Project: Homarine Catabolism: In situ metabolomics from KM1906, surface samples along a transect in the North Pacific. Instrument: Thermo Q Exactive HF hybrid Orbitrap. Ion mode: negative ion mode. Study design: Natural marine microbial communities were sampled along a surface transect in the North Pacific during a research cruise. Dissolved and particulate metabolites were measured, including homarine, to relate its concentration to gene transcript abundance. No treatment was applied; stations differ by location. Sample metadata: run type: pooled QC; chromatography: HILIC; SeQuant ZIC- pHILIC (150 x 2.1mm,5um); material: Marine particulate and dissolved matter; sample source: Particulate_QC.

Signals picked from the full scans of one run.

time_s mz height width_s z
3 210.059 3.5e7 3 1
3 226.054 3.9e6 4 1
3 182.028 3.0e6 3 -
4 212.075 3.6e8 13 1
4 228.070 1.2e6 4 -
5 85.998 1.2e7 4 -
5 96.959 5.2e6 3 -
5 255.233 4.1e6 5 -
6 61.987 2.4e7 8 -
6 106.040 4.4e6 4 -
6 80.964 2.2e6 8 -
6 83.024 1.6e6 4 -
6 85.028 1.5e6 4 -
6 107.035 1.3e6 6 -
6 132.056 1.0e6 3 -
6 91.029 7.6e5 4 -
6 68.013 6.1e5 3 -
6 148.051 6.1e5 3 -
6 145.051 5.6e5 4 -
6 82.029 4.7e5 6 -
6 92.024 4.4e5 3 -
6 134.894 4.3e5 3 -
6 136.051 4.3e5 3 -
14 106.040 2.1e6 4 -
15 135.944 1.7e6 10 -
15 205.160 5.3e5 497 -
15 249.977 4.9e5 92 -
17 211.912 4.3e5 11 -
19 95.979 9.3e5 5 -
24 61.017 5.3e5 5 -
27 95.979 9.4e5 5 -
30 96.976 7.2e5 30 -
30 194.906 5.6e5 83 -
33 95.979 1.0e6 28 -
34 106.040 1.5e6 4 -
34 83.024 7.1e5 7 -
36 214.082 4.6e5 9 -
37 61.987 3.9e6 8 -
44 61.987 3.8e6 11 -
45 135.944 1.8e6 55 -
54 137.940 8.0e5 181 -
54 96.976 7.0e5 16 -
57 106.040 1.5e6 4 -
59 248.973 2.2e7 549 -
59 95.979 1.0e6 8 -
59 80.964 6.6e5 84 -
61 61.987 3.6e6 13 -
63 83.024 5.1e5 4 -
64 106.040 1.4e6 4 -
64 96.976 7.0e5 13 -
70 83.024 7.1e5 6 -
71 106.040 1.4e6 5 -
72 214.081 5.3e5 18 -
76 106.040 1.6e6 5 -
76 96.976 7.7e5 18 -
76 83.024 6.8e5 4 -
82 83.024 4.2e5 5 -
84 298.943 4.8e6 5 1
86 135.944 1.7e6 133 -
86 251.096 7.2e5 6 -
87 247.170 6.1e5 7 1
89 106.040 1.3e6 4 -
89 83.024 7.3e5 4 -
89 293.176 7.1e5 9 1
89 289.181 6.5e5 8 1
90 199.170 1.4e6 8 1
92 333.208 6.8e5 9 1
92 194.043 6.5e5 7 2
94 171.138 4.7e6 8 1
95 106.040 1.5e6 10 -
95 209.095 4.9e5 6 -
96 157.123 3.2e7 7 1
97 173.118 6.1e5 7 -
98 95.979 1.0e6 34 -
99 351.218 4.3e5 10 1
100 143.107 1.9e7 6 1
100 61.996 7.6e5 524 -
101 183.102 5.5e5 8 -
101 277.156 4.2e5 9 1
102 243.172 9.0e5 9 1
103 96.976 7.2e5 5 -
103 165.040 4.9e5 7 -
104 95.979 1.1e6 7 -
107 129.091 4.6e6 8 1
107 242.176 6.3e5 8 1
109 207.012 2.0e6 7 1
111 61.987 3.6e6 20 -
111 171.102 6.8e5 14 1
112 229.156 8.9e5 9 1
113 106.040 9.9e5 6 -
114 61.987 3.2e6 5 -
116 199.007 7.2e5 9 -
116 93.033 5.2e5 164 -
119 115.075 1.2e7 7 1
119 180.033 5.6e5 7 -
121 171.012 9.8e5 7 1
122 83.024 4.8e5 9 -
126 131.070 7.1e5 6 -
126 214.080 5.3e5 12 -
127 61.987 3.3e6 6 -
